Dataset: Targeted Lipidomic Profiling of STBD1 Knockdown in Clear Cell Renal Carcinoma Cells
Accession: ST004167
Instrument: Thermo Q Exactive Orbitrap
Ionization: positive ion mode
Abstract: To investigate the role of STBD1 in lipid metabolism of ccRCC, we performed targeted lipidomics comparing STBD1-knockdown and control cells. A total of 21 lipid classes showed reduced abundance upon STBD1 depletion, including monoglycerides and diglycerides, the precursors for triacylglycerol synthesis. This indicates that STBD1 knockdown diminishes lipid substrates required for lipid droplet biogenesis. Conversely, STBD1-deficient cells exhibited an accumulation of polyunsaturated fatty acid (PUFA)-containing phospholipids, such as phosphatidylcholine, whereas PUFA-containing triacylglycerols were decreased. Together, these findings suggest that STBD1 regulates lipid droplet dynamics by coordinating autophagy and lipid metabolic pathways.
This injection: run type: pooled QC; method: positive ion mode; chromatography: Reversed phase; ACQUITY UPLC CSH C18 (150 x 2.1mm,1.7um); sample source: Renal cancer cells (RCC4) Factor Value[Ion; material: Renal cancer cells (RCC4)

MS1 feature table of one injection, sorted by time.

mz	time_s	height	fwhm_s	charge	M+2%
803.7824	1231	6.4e5	5	1	-
850.7177	1231	5.2e5	5	-	-
679.7192	1231	5.1e5	6	1	-
885.8592	1231	4.6e5	5	1	-
402.3948	1231	3.6e5	5	2	-
825.7644	1231	3.1e5	5	-	-
965.8016	1231	2.5e5	5	-	-
819.7778	1231	2.4e5	5	1	-
853.7216	1231	2.1e5	5	-	-
787.7874	1231	2.0e5	5	1	-
381.8998	1231	2.0e5	5	2	-
420.8851	1231	1.9e5	12	-	-
836.8299	1231	1.9e5	5	1	-
732.7460	1231	1.7e5	6	-	-
746.7604	1231	1.6e5	5	-	-
624.8475	1231	1.3e5	11	-	-
1042.0852	1231	1.2e5	5	-	-
488.8726	1231	1.2e5	12	-	-
877.8569	1231	1.2e5	5	-	-
294.9391	1231	1.1e5	15	-	-
556.8602	1231	1.1e5	11	-	-
760.8227	1231	1.1e5	11	-	-
242.9253	1231	9.0e4	11	-	-
295.9565	1231	8.5e4	13	-	-
378.9005	1231	7.1e4	10	-	-
626.8448	1231	6.9e4	10	-	-
242.1206	1231	6.3e4	8	-	-
750.7924	1231	5.8e4	6	-	-
583.2897	1231	5.5e4	5	-	-
1039.7851	1231	5.3e4	5	-	-
514.8757	1231	5.2e4	8	-	-
830.8064	1231	5.1e4	8	-	-
777.8122	1231	4.7e4	10	-	-
650.8509	1231	4.4e4	6	-	-
1168.7476	1231	4.4e4	10	-	-
258.0975	1231	4.1e4	8	-	-
558.8577	1231	4.0e4	10	-	-
447.9042	1231	4.0e4	15	-	-
651.8672	1231	3.8e4	8	-	-
762.8224	1231	3.8e4	10	-	-
